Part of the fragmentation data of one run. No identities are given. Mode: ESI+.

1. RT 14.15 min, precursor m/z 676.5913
80.947 Th, 9
119.085 Th, 6
137.131 Th, 5
152.950 Th, 6
161.131 Th, 13
174.129 Th, 5
188.108 Th, 5
201.143 Th, 5
232.019 Th, 7
235.209 Th, 6
282.282 Th, 5
307.260 Th, 16
349.261 Th, 6
357.242 Th, 6
387.243 Th, 8
421.356 Th, 6
431.386 Th, 6
432.394 Th, 6
433.368 Th, 6
473.363 Th, 6
521.399 Th, 7
521.441 Th, 5
536.553 Th, 6
537.489 Th, 31
538.486 Th, 7
606.541 Th, 7
614.515 Th, 8
615.528 Th, 11
616.541 Th, 7
636.423 Th, 6
673.454 Th, 7
673.540 Th, 100
674.383 Th, 6
674.540 Th, 63
675.070 Th, 7
676.584 Th, 66

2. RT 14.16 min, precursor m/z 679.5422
81.071 Th, 2
95.083 Th, 3
121.104 Th, 2
123.114 Th, 4
127.111 Th, 2
160.074 Th, 2
177.126 Th, 2
197.062 Th, 2
239.232 Th, 3
240.171 Th, 2
303.189 Th, 2
307.259 Th, 7
311.293 Th, 2
313.179 Th, 3
339.252 Th, 6
340.240 Th, 2
346.247 Th, 2
526.480 Th, 4
532.450 Th, 3
537.441 Th, 2
537.490 Th, 11
538.486 Th, 7
585.482 Th, 3
607.494 Th, 3
613.482 Th, 2
615.535 Th, 2
618.557 Th, 3
637.508 Th, 2
659.405 Th, 2
675.534 Th, 2
676.583 Th, 17
677.436 Th, 6
677.519 Th, 5
677.592 Th, 8
677.687 Th, 2
679.543 Th, 100

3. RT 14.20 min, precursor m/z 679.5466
125.124 Th, 1
126.052 Th, 2
203.137 Th, 2
263.186 Th, 1
264.168 Th, 1
307.264 Th, 6
307.306 Th, 2
337.169 Th, 2
339.248 Th, 2
344.228 Th, 2
346.244 Th, 2
347.240 Th, 2
363.300 Th, 2
436.303 Th, 1
472.379 Th, 1
537.487 Th, 8
537.747 Th, 2
538.465 Th, 2
538.502 Th, 2
585.499 Th, 2
615.531 Th, 4
616.563 Th, 1
617.556 Th, 3
631.530 Th, 2
633.538 Th, 3
675.549 Th, 2
676.419 Th, 2
676.483 Th, 3
676.589 Th, 8
677.358 Th, 2
677.404 Th, 3
677.440 Th, 4
677.510 Th, 2
677.550 Th, 2
677.604 Th, 5
679.542 Th, 100

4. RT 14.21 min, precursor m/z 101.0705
100.111 Th, 6
100.511 Th, 10
101.069 Th, 100
101.107 Th, 4

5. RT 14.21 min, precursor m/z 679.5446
85.105 Th, 3
123.111 Th, 2
223.129 Th, 2
250.159 Th, 2
263.291 Th, 2
266.279 Th, 2
301.166 Th, 2
307.253 Th, 6
309.279 Th, 2
344.227 Th, 3
346.234 Th, 2
365.883 Th, 2
372.280 Th, 2
373.268 Th, 2
405.377 Th, 3
417.354 Th, 2
423.136 Th, 2
485.403 Th, 3
531.441 Th, 2
537.442 Th, 3
537.489 Th, 10
538.491 Th, 3
539.508 Th, 3
586.492 Th, 2
600.581 Th, 2
615.536 Th, 4
617.511 Th, 2
631.537 Th, 4
632.528 Th, 3
633.542 Th, 3
676.586 Th, 16
677.412 Th, 3
677.443 Th, 3
677.524 Th, 5
677.594 Th, 4
679.541 Th, 100

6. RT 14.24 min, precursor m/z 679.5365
109.102 Th, 5
123.115 Th, 4
161.133 Th, 4
165.085 Th, 4
165.162 Th, 5
176.146 Th, 4
198.116 Th, 5
246.142 Th, 5
265.281 Th, 5
308.230 Th, 4
319.265 Th, 5
335.244 Th, 4
346.249 Th, 4
518.433 Th, 5
532.454 Th, 5
537.491 Th, 14
538.494 Th, 10
539.492 Th, 8
571.506 Th, 5
593.604 Th, 5
613.470 Th, 6
613.511 Th, 6
616.547 Th, 5
618.526 Th, 7
631.406 Th, 6
631.580 Th, 6
632.534 Th, 8
633.481 Th, 6
675.547 Th, 5
676.443 Th, 5
676.591 Th, 20
677.398 Th, 11
677.442 Th, 9
677.512 Th, 5
677.594 Th, 9
679.537 Th, 100

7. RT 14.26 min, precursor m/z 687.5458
89.057 Th, 6
90.977 Th, 8
114.129 Th, 4
182.973 Th, 3
185.016 Th, 3
191.180 Th, 3
223.141 Th, 4
223.207 Th, 5
239.243 Th, 5
263.164 Th, 9
299.268 Th, 4
321.276 Th, 3
368.320 Th, 4
379.318 Th, 4
383.285 Th, 3
390.968 Th, 3
447.368 Th, 6
448.359 Th, 4
451.397 Th, 4
452.384 Th, 5
526.455 Th, 4
558.372 Th, 4
563.516 Th, 3
604.617 Th, 5
617.458 Th, 5
617.510 Th, 35
618.524 Th, 17
619.513 Th, 6
633.475 Th, 6
667.704 Th, 4
668.088 Th, 4
684.063 Th, 4
684.537 Th, 5
685.391 Th, 7
685.537 Th, 81
687.553 Th, 100

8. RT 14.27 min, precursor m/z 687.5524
90.977 Th, 6
134.026 Th, 3
192.042 Th, 3
239.128 Th, 4
263.163 Th, 2
301.184 Th, 2
302.214 Th, 3
326.223 Th, 3
348.273 Th, 4
376.117 Th, 3
447.382 Th, 5
457.172 Th, 2
467.323 Th, 2
487.421 Th, 2
513.432 Th, 4
529.499 Th, 3
579.592 Th, 2
587.484 Th, 3
588.459 Th, 2
617.509 Th, 24
618.515 Th, 19
624.592 Th, 3
627.471 Th, 3
643.587 Th, 2
667.570 Th, 3
683.348 Th, 4
683.559 Th, 3
683.592 Th, 3
684.409 Th, 4
684.548 Th, 7
684.622 Th, 2
685.163 Th, 2
685.439 Th, 6
685.544 Th, 46
685.623 Th, 3
687.555 Th, 100

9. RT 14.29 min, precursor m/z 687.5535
80.949 Th, 4
118.090 Th, 3
125.068 Th, 3
137.129 Th, 3
171.119 Th, 5
173.135 Th, 3
185.132 Th, 2
193.119 Th, 5
201.147 Th, 2
224.137 Th, 3
323.874 Th, 3
335.299 Th, 3
375.244 Th, 2
377.275 Th, 3
411.374 Th, 4
414.102 Th, 3
484.881 Th, 3
504.784 Th, 6
545.432 Th, 2
584.512 Th, 2
592.475 Th, 3
617.464 Th, 4
617.516 Th, 11
618.515 Th, 11
619.524 Th, 3
651.451 Th, 3
671.495 Th, 2
676.740 Th, 2
683.549 Th, 2
684.470 Th, 3
684.518 Th, 4
684.560 Th, 11
685.403 Th, 4
685.447 Th, 8
685.536 Th, 33
687.553 Th, 100

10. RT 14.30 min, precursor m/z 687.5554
90.977 Th, 2
101.070 Th, 2
151.052 Th, 3
194.122 Th, 2
223.083 Th, 2
258.117 Th, 2
263.157 Th, 2
264.268 Th, 2
269.098 Th, 2
288.282 Th, 2
295.149 Th, 2
296.088 Th, 2
321.167 Th, 2
326.726 Th, 2
331.240 Th, 2
345.329 Th, 2
489.374 Th, 2
545.407 Th, 3
589.477 Th, 2
617.510 Th, 7
618.511 Th, 6
646.500 Th, 2
653.505 Th, 2
659.204 Th, 2
667.460 Th, 6
667.799 Th, 5
668.465 Th, 2
671.461 Th, 3
683.591 Th, 2
684.561 Th, 6
684.954 Th, 2
685.363 Th, 2
685.416 Th, 3
685.480 Th, 7
685.536 Th, 24
687.556 Th, 100

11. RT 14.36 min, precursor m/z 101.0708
101.071 Th, 100

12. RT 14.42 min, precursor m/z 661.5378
133.104 Th, 5
165.088 Th, 6
167.101 Th, 4
173.014 Th, 4
180.174 Th, 6
263.161 Th, 34
302.203 Th, 4
334.295 Th, 4
335.292 Th, 8
340.358 Th, 3
350.233 Th, 4
359.359 Th, 4
421.360 Th, 10
423.371 Th, 3
438.306 Th, 6
442.235 Th, 2
447.305 Th, 4
449.363 Th, 7
464.312 Th, 3
467.811 Th, 4
500.232 Th, 3
509.481 Th, 7
527.476 Th, 6
528.490 Th, 4
545.523 Th, 4
554.497 Th, 3
573.521 Th, 5
591.493 Th, 9
601.480 Th, 4
623.505 Th, 5
642.572 Th, 4
657.546 Th, 8
658.547 Th, 91
659.500 Th, 8
659.553 Th, 19
661.537 Th, 100

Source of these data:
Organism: Mus musculus
Acquired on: maXis
Genotype: wild type
Method: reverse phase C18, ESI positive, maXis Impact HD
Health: NASH, obesity, HCC
Material: feces
Antibiotics: none
Treatment: high-fat diet
Time: 11 months
Extract: ethanol-water (9:1)
Strain: C57Bl/6
Title: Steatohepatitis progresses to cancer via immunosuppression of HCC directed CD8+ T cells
